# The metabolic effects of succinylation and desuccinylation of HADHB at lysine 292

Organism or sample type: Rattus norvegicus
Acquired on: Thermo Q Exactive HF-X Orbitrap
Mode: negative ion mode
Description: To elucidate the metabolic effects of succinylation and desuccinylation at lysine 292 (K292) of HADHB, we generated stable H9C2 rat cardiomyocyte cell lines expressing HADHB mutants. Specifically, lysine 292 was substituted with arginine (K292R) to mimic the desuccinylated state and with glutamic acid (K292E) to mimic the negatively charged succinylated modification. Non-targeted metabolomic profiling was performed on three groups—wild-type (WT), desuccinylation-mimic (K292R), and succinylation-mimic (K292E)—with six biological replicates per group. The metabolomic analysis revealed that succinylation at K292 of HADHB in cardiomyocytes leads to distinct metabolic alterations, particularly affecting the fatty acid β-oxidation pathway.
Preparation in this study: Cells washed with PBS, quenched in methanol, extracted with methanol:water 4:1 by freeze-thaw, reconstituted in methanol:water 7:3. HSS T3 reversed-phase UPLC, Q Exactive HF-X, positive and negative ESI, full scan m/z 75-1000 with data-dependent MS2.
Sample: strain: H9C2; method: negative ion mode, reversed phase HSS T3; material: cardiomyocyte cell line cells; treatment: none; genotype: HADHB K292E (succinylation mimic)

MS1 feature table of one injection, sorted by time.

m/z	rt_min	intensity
309.101	5.05	3.6e5
110.898	5.05	3.5e5
192.945	5.06	1.6e6
257.058	5.06	6.3e5
136.099	5.06	4.6e5
195.102	5.08	2.4e6
127.075	5.08	2.0e6
193.050	5.08	1.3e6
262.171	5.08	1.2e6
181.973	5.08	1.1e6
287.150	5.08	8.7e5
237.111	5.08	7.2e5
525.349	5.08	7.0e5
333.091	5.08	5.2e5
153.128	5.08	5.0e5
447.165	5.08	5.0e5
209.066	5.08	4.7e5
87.011	5.08	3.9e5
143.020	5.08	3.6e5
386.211	5.09	1.6e6
164.017	5.09	1.4e6
191.071	5.09	5.8e5
248.079	5.09	5.3e5
285.170	5.09	4.1e5
126.904	5.09	3.9e5
218.006	5.09	3.8e5
357.222	5.09	3.8e5
100.003	5.09	3.8e5
229.144	5.09	3.5e5
210.930	5.10	1.1e6
377.036	5.10	5.4e5
348.144	5.12	3.1e6
502.113	5.12	1.7e6
154.990	5.12	1.6e6
524.241	5.12	6.7e5
339.181	5.12	3.9e5
168.046	5.12	3.5e5
818.597	5.13	1.0e6
139.075	5.13	7.1e5
238.968	5.13	3.9e5
